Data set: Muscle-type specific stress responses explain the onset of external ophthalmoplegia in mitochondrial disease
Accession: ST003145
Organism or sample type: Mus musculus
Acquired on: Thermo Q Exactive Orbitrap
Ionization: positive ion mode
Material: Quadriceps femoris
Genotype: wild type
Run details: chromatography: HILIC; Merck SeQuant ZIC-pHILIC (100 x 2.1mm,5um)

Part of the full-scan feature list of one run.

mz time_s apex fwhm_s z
302.081 679 1.5e5 14 -
157.080 680 1.2e6 8 -
137.042 680 7.9e5 4 -
304.162 680 4.4e5 9 -
123.040 680 4.3e5 8 -
110.071 680 3.8e5 9 -
212.087 680 3.3e5 7 -
143.118 680 2.7e5 13 -
672.106 680 2.6e5 7 -
290.146 680 2.5e5 7 -
243.109 680 2.4e5 12 -
289.162 680 1.9e5 9 -
466.172 680 1.7e5 7 -
180.087 680 1.5e5 13 -
213.016 681 1.8e6 11 1
59.061 681 1.6e6 8 -
248.053 681 1.6e6 16 1
192.033 681 1.4e6 28 -
219.098 681 8.3e5 8 1
230.042 681 5.2e5 29 -
205.082 681 3.5e5 12 -
175.083 681 2.4e5 6 -
261.120 681 2.2e5 13 -
212.085 681 2.0e5 15 -
254.042 681 2.0e5 9 -
212.105 681 1.8e5 9 -
112.050 681 1.7e5 7 -
58.065 681 1.5e5 14 -
148.061 681 1.5e5 7 -
196.081 681 1.3e5 9 -
139.018 681 1.3e5 9 -
447.031 683 2.3e6 9 1
335.074 683 8.1e5 8 1
348.071 683 2.5e5 13 -
276.084 683 1.5e5 9 -
389.132 684 2.5e5 11 -
545.008 684 1.9e5 11 -
505.177 686 3.0e5 18 -
276.156 687 5.0e5 13 -
262.140 687 1.8e5 16 -
342.140 687 1.7e5 17 -
217.082 687 1.4e5 35 -
219.134 688 4.1e5 7 -
263.053 688 2.5e5 9 -
511.108 688 1.6e5 11 1
300.984 688 1.5e5 43 -
523.207 689 1.1e6 18 1
603.153 689 1.0e6 14 1
490.892 689 3.1e5 19 -
58.022 689 2.1e5 17 -
116.011 690 1.8e6 20 -
196.961 690 1.5e6 20 -
311.964 690 1.0e6 23 -
447.068 690 9.5e5 9 1
409.941 690 9.1e5 21 -
213.988 690 7.5e5 21 -
392.915 690 6.9e5 23 -
98.984 690 6.7e5 21 -
507.919 690 6.6e5 18 -
294.938 690 5.3e5 20 -
325.113 690 4.1e5 17 1
116.107 690 3.5e5 26 -
487.166 690 3.5e5 17 -
605.895 690 3.1e5 18 -
414.884 690 2.6e5 24 1
256.928 690 2.6e5 28 -
336.894 690 2.3e5 27 -
140.011 690 2.0e5 20 -
416.860 690 1.6e5 28 -
288.129 690 1.5e5 11 -
439.123 692 4.1e5 9 1
357.934 692 1.7e5 31 -
90.055 697 2.0e6 6 1
126.022 697 1.4e6 5 -
133.074 697 8.7e5 5 -
162.113 697 3.1e5 6 -
121.068 697 2.0e5 5 -
143.049 697 1.4e5 7 -
61.040 699 1.4e6 34 -
82.053 699 1.1e6 33 -
171.005 699 7.8e5 9 -
191.066 699 5.9e5 12 1
72.081 699 4.8e5 125 -
219.005 699 3.6e5 9 -
273.037 699 2.4e5 11 -
243.027 699 2.2e5 22 -
95.060 699 1.3e5 12 -
261.037 700 4.2e5 11 -
400.145 700 2.8e5 11 1
190.119 700 1.7e5 9 -
188.032 700 1.6e5 9 -
281.600 703 6.1e5 6 -
203.007 703 3.8e5 55 -
198.097 703 2.8e5 6 -
218.125 703 2.3e5 8 -
291.130 705 6.0e5 10 1
273.048 705 4.5e5 10 1
427.095 705 2.4e5 10 1
584.089 706 2.1e5 10 -
619.257 706 1.6e5 10 1
137.046 708 1.9e6 23 -
116.011 708 8.8e5 8 -
362.119 711 2.8e5 10 1
431.177 712 2.2e5 10 1
538.084 713 1.7e5 8 -
462.042 715 6.0e5 11 1
152.057 717 1.9e6 12 1
249.108 718 1.5e5 10 -
142.086 719 1.6e5 13 -
277.103 720 1.6e5 9 -
349.172 721 1.6e5 12 3
484.277 722 1.5e5 11 -
218.984 722 1.5e5 39 -
566.078 724 1.4e5 9 1
261.037 725 4.7e5 11 1
278.064 725 3.8e5 11 -
243.650 726 1.4e5 13 2
59.061 727 1.1e6 6 -
428.037 727 4.0e5 17 1
263.087 727 3.6e5 9 1
262.140 727 2.5e5 11 -
269.117 727 1.7e5 9 -
148.060 728 1.9e6 8 1
90.055 728 1.2e6 51 -
130.050 728 4.7e5 13 1
287.087 728 2.3e5 11 -
76.076 728 1.7e5 17 -
343.054 728 1.6e5 11 -
307.083 731 9.6e5 9 2
328.995 732 1.6e5 9 -
204.171 732 1.3e5 8 -
613.159 733 1.2e6 12 1
249.072 733 2.4e5 7 -
89.071 737 2.5e5 21 -
291.082 737 1.8e5 11 -
336.140 737 1.7e5 10 -
205.155 739 1.8e5 14 1
238.038 740 3.1e5 9 -
277.103 741 9.9e5 9 1
59.061 743 2.0e6 97 -
137.046 743 1.6e6 34 -
132.138 743 1.2e6 15 1
82.053 743 7.1e5 20 -
259.092 743 4.6e5 8 1
58.065 743 2.2e5 36 -
299.171 749 2.7e5 13 -
104.071 750 1.8e6 20 -
263.087 750 3.9e5 11 1
245.077 750 2.2e5 7 -
83.060 751 2.2e6 8 -
59.061 751 1.6e6 7 -
308.020 751 3.5e5 8 1
255.145 752 7.4e5 14 -
249.072 752 6.1e5 10 1
188.116 756 5.6e5 8 2
104.071 757 1.7e6 11 -
109.076 757 3.9e5 20 1
355.057 759 3.6e5 10 1
90.055 760 6.9e5 16 -
204.033 760 2.5e5 10 -
211.119 762 1.9e5 19 -
284.043 764 2.2e5 12 -
90.091 765 6.2e5 21 1
116.011 765 1.6e5 13 -
248.022 768 1.5e5 6 -
175.144 769 2.9e5 14 1
114.066 775 2.5e6 20 -
90.055 775 5.9e5 7 -
74.097 775 1.9e5 5 -
151.080 775 1.7e5 13 -
606.084 775 1.5e5 11 1
156.077 776 2.6e6 12 -
301.152 777 2.1e6 13 1
87.092 777 4.8e5 8 -
148.097 778 1.1e6 6 -
210.061 778 1.7e5 38 -
464.081 781 3.8e5 11 1
83.060 782 2.1e6 12 -
114.066 783 2.6e6 12 -
104.071 783 1.6e6 12 -
87.092 783 6.2e5 13 1
148.097 785 1.8e6 7 1
424.102 785 1.3e6 10 1
132.102 789 1.1e6 13 -
306.075 789 1.8e5 12 1
82.053 790 6.4e5 33 -
420.125 793 2.2e5 11 1
465.183 793 1.5e5 11 1
132.102 796 9.1e5 7 1
104.107 801 2.3e6 5 -
82.053 803 6.0e5 6 -
62.060 807 1.2e6 5 -
60.081 812 8.7e5 6 -
105.104 813 4.4e5 6 -
72.081 813 4.3e5 31 -
104.078 813 2.4e5 5 -
156.077 814 2.0e6 47 -
137.046 814 1.1e6 58 -
222.112 814 6.9e5 37 1
139.123 814 5.7e5 57 -
